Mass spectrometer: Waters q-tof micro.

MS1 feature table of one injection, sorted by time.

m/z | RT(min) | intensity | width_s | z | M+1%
719.556 | 4.45 | 2.0e3 | 2 | - | -
770.580 | 4.46 | 7.9e3 | 1 | - | -
814.556 | 4.46 | 4.8e3 | 5 | 1 | 54
591.535 | 4.46 | 4.3e3 | 3 | 1 | 49
783.581 | 4.46 | 2.1e3 | 3 | - | -
901.579 | 4.46 | 2.0e3 | 2 | - | -
804.560 | 4.46 | 1.1e4 | 2 | 1 | 52
641.551 | 4.46 | 4.2e3 | 3 | 1 | 45
755.543 | 4.46 | 3.6e3 | 2 | - | -
784.740 | 4.46 | 3.0e3 | 2 | 1 | 18
631.550 | 4.46 | 2.3e3 | 2 | - | -
856.579 | 4.46 | 2.1e3 | 7 | - | -
784.870 | 4.46 | 1.1e4 | 2 | - | -
724.531 | 4.46 | 6.3e3 | 2 | - | -
842.639 | 4.46 | 1.5e3 | 3 | 1 | 49
739.540 | 4.46 | 1.4e3 | 1 | - | -
907.609 | 4.47 | 3.1e3 | 2 | - | -
785.040 | 4.47 | 2.8e3 | 2 | - | -
771.603 | 4.47 | 1.7e3 | 1 | - | -
788.592 | 4.47 | 1.0e4 | 5 | - | -
795.614 | 4.47 | 5.8e3 | 2 | - | -
712.532 | 4.47 | 2.3e3 | 2 | 1 | 52
851.561 | 4.47 | 1.5e3 | 2 | 1 | 60
822.536 | 4.48 | 4.8e3 | 4 | - | -
738.547 | 4.48 | 1.5e3 | 3 | - | -
736.559 | 4.48 | 1.4e3 | 1 | - | -
848.555 | 4.48 | 4.3e3 | 3 | - | -
550.494 | 4.48 | 2.7e3 | 3 | - | -
874.572 | 4.48 | 2.6e3 | 3 | - | -
656.572 | 4.48 | 2.2e3 | 2 | - | -
731.605 | 4.49 | 4.0e3 | 2 | - | -
672.498 | 4.49 | 3.4e3 | 3 | 1 | 37
770.600 | 4.49 | 2.6e3 | 1 | - | -
758.497 | 4.49 | 2.0e3 | 3 | 1 | 41
785.508 | 4.49 | 1.5e3 | 5 | - | -
848.615 | 4.49 | 1.1e4 | 3 | 1 | 55
613.557 | 4.49 | 3.8e3 | 3 | 1 | 44
873.586 | 4.49 | 2.7e3 | 3 | - | -
712.485 | 4.49 | 2.0e3 | 2 | 1 | 40
739.513 | 4.49 | 2.8e3 | 3 | - | -
849.557 | 4.49 | 2.3e3 | 4 | - | -
764.527 | 4.51 | 6.9e3 | 6 | - | -
736.527 | 4.51 | 2.6e3 | 5 | - | -
840.557 | 4.51 | 1.8e3 | 2 | 1 | 39
601.521 | 4.51 | 8.3e3 | 5 | 1 | 44
738.511 | 4.51 | 6.4e3 | 4 | - | -
698.513 | 4.51 | 6.0e3 | 3 | 1 | 46
836.543 | 4.52 | 6.0e3 | 6 | 1 | 57
800.557 | 4.52 | 2.3e3 | 3 | - | -
844.594 | 4.52 | 2.3e3 | 3 | - | -
739.577 | 4.52 | 2.0e3 | 3 | - | -
783.573 | 4.52 | 1.6e3 | 4 | - | -
775.533 | 4.52 | 3.3e3 | 2 | - | -
810.526 | 4.52 | 2.9e3 | 5 | - | -
799.591 | 4.52 | 2.6e3 | 1 | - | -
804.626 | 4.52 | 2.5e3 | 3 | - | -
747.011 | 4.52 | 5.8e3 | 1 | - | -
765.529 | 4.52 | 3.8e3 | 2 | - | -
784.512 | 4.53 | 4.4e3 | 4 | - | -
786.520 | 4.53 | 1.8e3 | 2 | - | -
757.599 | 4.53 | 1.7e3 | 4 | - | -
862.638 | 4.53 | 1.5e3 | 1 | - | -
704.562 | 4.53 | 7.1e3 | 4 | - | -
730.571 | 4.53 | 3.8e3 | 2 | - | -
506.494 | 4.53 | 8.5e3 | 2 | 1 | 43
756.585 | 4.53 | 4.3e3 | 2 | - | -
728.525 | 4.53 | 2.1e3 | 1 | - | -
591.536 | 4.54 | 7.2e3 | 3 | 1 | 53
524.506 | 4.54 | 1.5e3 | 2 | - | -
753.552 | 4.54 | 1.4e3 | 2 | - | -
625.519 | 4.54 | 6.7e3 | 3 | 1 | 39
858.599 | 4.54 | 2.5e3 | 2 | - | -
736.596 | 4.54 | 1.5e3 | 2 | - | -
789.543 | 4.54 | 6.3e3 | 5 | - | -
807.611 | 4.54 | 2.8e3 | 3 | - | -
755.544 | 4.55 | 5.2e3 | 4 | - | -
842.606 | 4.55 | 3.1e3 | 3 | 1 | 43
736.583 | 4.55 | 1.9e3 | 2 | 1 | 49
839.624 | 4.55 | 1.9e3 | 1 | - | -
782.598 | 4.55 | 1.6e3 | 1 | - | -
730.518 | 4.55 | 4.0e3 | 2 | 1 | 45
813.541 | 4.55 | 1.4e3 | 3 | - | -
804.592 | 4.56 | 3.9e3 | 2 | 1 | 45
726.540 | 4.56 | 2.4e3 | 3 | - | -
806.556 | 4.57 | 1.1e4 | 3 | - | -
768.870 | 4.57 | 1.0e4 | 1 | - | -
808.558 | 4.57 | 3.8e3 | 2 | - | -
769.038 | 4.57 | 3.0e3 | 1 | - | -
937.579 | 4.57 | 2.9e3 | 2 | 1 | 58
690.504 | 4.57 | 2.6e3 | 2 | - | -
665.460 | 4.57 | 1.6e3 | 2 | - | -
932.625 | 4.57 | 1.1e4 | 3 | 1 | 60
808.620 | 4.57 | 1.6e3 | 1 | - | -
538.520 | 4.58 | 4.1e3 | 2 | 1 | 46
863.624 | 4.58 | 2.2e3 | 3 | - | -
603.534 | 4.58 | 1.9e3 | 3 | - | -
691.511 | 4.58 | 1.5e3 | 1 | - | -
809.558 | 4.58 | 1.4e3 | 2 | - | -
815.546 | 4.58 | 2.9e3 | 1 | - | -
734.574 | 4.58 | 2.6e3 | 2 | - | -
849.613 | 4.58 | 2.6e3 | 2 | - | -
882.594 | 4.58 | 1.8e3 | 2 | 1 | 42
625.511 | 4.59 | 2.3e3 | 2 | - | -
848.636 | 4.59 | 1.9e3 | 2 | - | -
651.538 | 4.59 | 1.7e3 | 2 | - | -
819.612 | 4.59 | 1.6e3 | 2 | - | -
814.555 | 4.59 | 6.7e3 | 6 | - | -
718.847 | 4.59 | 5.8e3 | 1 | - | -
848.563 | 4.59 | 4.4e3 | 3 | 1 | 41
718.824 | 4.59 | 2.4e3 | 2 | - | -
756.535 | 4.59 | 5.3e3 | 3 | 1 | 46
731.599 | 4.59 | 3.4e3 | 3 | - | -
704.576 | 4.59 | 2.6e3 | 2 | - | -
780.595 | 4.59 | 1.8e3 | 2 | - | -
540.536 | 4.60 | 6.9e3 | 3 | - | -
873.557 | 4.60 | 1.4e3 | 2 | - | -
632.552 | 4.60 | 2.0e3 | 3 | - | -
738.539 | 4.60 | 1.9e3 | 8 | - | -
522.594 | 4.60 | 1.4e3 | 2 | - | -
788.616 | 4.60 | 1.4e3 | 3 | - | -
706.586 | 4.60 | 1.4e3 | 4 | - | -
856.584 | 4.60 | 9.5e3 | 2 | 1 | 52
911.565 | 4.60 | 5.1e3 | 2 | 1 | 48
819.571 | 4.60 | 2.1e3 | 1 | - | -
797.601 | 4.61 | 3.7e3 | 2 | - | -
541.538 | 4.61 | 2.5e3 | 3 | - | -
771.559 | 4.61 | 2.0e3 | 2 | - | -
859.621 | 4.61 | 1.7e3 | 1 | - | -
801.611 | 4.61 | 2.2e3 | 2 | - | -
774.525 | 4.62 | 2.6e3 | 6 | - | -
844.613 | 4.62 | 2.3e3 | 3 | - | -
635.540 | 4.62 | 2.2e3 | 4 | 1 | 59
690.509 | 4.62 | 2.2e3 | 2 | - | -
798.529 | 4.62 | 2.0e3 | 2 | 1 | 49
874.627 | 4.62 | 1.8e3 | 2 | - | -
716.518 | 4.62 | 8.6e3 | 2 | - | -
511.299 | 4.62 | 2.6e3 | 3 | - | -
635.533 | 4.62 | 1.6e3 | 2 | - | -
387.289 | 4.62 | 6.5e3 | 3 | 1 | 31
390.277 | 4.62 | 6.0e3 | 5 | 1 | 24
510.298 | 4.63 | 8.8e3 | 3 | 1 | 31
840.649 | 4.63 | 1.8e3 | 2 | - | -
773.519 | 4.63 | 5.4e3 | 5 | - | -
788.484 | 4.63 | 2.0e3 | 2 | - | -
819.589 | 4.63 | 3.7e3 | 2 | - | -
724.800 | 4.63 | 3.4e3 | 1 | - | -
809.597 | 4.63 | 1.6e3 | 3 | - | -
844.590 | 4.64 | 2.4e3 | 2 | - | -
611.532 | 4.64 | 2.1e3 | 2 | - | -
772.516 | 4.64 | 1.1e4 | 5 | - | -
912.648 | 4.64 | 1.9e3 | 2 | 1 | 71
874.640 | 4.64 | 1.6e3 | 2 | 1 | 60
716.533 | 4.64 | 1.1e4 | 3 | - | -
627.535 | 4.64 | 4.6e3 | 6 | - | -
840.628 | 4.64 | 3.0e3 | 4 | - | -
762.477 | 4.64 | 2.0e3 | 3 | 1 | 68
788.503 | 4.65 | 2.5e3 | 1 | - | -
844.574 | 4.65 | 1.6e3 | 3 | 1 | 72
749.524 | 4.65 | 1.5e3 | 1 | - | -
722.572 | 4.65 | 1.4e3 | 3 | - | -
678.507 | 4.65 | 2.5e3 | 3 | 1 | 46
648.499 | 4.65 | 2.4e3 | 2 | 1 | 30
907.618 | 4.65 | 2.1e3 | 2 | - | -
628.537 | 4.65 | 2.0e3 | 6 | - | -
875.582 | 4.65 | 1.4e3 | 3 | - | -
807.605 | 4.66 | 8.9e3 | 2 | - | -
808.580 | 4.66 | 3.9e3 | 2 | - | -
510.294 | 4.66 | 2.4e3 | 1 | - | -
824.621 | 4.66 | 2.3e3 | 1 | - | -
858.598 | 4.66 | 7.6e3 | 8 | 1 | 59
391.277 | 4.66 | 1.8e3 | 2 | - | -
818.594 | 4.67 | 5.9e3 | 2 | 1 | 63
874.577 | 4.67 | 2.8e3 | 3 | - | -
533.491 | 4.67 | 2.8e3 | 2 | - | -
887.634 | 4.67 | 2.5e3 | 4 | - | -
765.617 | 4.67 | 2.0e3 | 2 | - | -
807.572 | 4.68 | 5.7e3 | 5 | - | -
563.504 | 4.68 | 4.4e3 | 3 | 1 | 35
311.258 | 4.68 | 3.6e3 | 4 | - | -
696.493 | 4.68 | 3.5e3 | 3 | 1 | 36
848.554 | 4.68 | 2.9e3 | 4 | - | -
822.539 | 4.68 | 2.3e3 | 2 | - | -
717.539 | 4.68 | 3.4e3 | 1 | - | -
839.557 | 4.68 | 3.2e3 | 3 | - | -
802.582 | 4.68 | 2.2e3 | 2 | - | -
590.521 | 4.68 | 1.6e3 | 4 | 1 | 35
757.542 | 4.69 | 8.4e3 | 3 | - | -
886.633 | 4.69 | 4.4e3 | 5 | - | -
808.545 | 4.69 | 2.8e3 | 2 | - | -
718.852 | 4.69 | 2.4e3 | 2 | - | -
722.508 | 4.69 | 2.3e3 | 5 | 1 | 50
718.815 | 4.69 | 1.6e3 | 2 | - | -
791.553 | 4.69 | 1.8e3 | 2 | - | -
589.520 | 4.69 | 3.7e3 | 4 | - | -
849.559 | 4.69 | 1.6e3 | 3 | - | -
788.544 | 4.70 | 6.6e3 | 3 | 1 | 59
717.578 | 4.70 | 2.2e3 | 1 | - | -
802.566 | 4.70 | 3.0e3 | 3 | - | -
102.128 | 4.71 | 1.5e3 | 5 | - | -
522.524 | 4.71 | 2.5e3 | 2 | 1 | 44
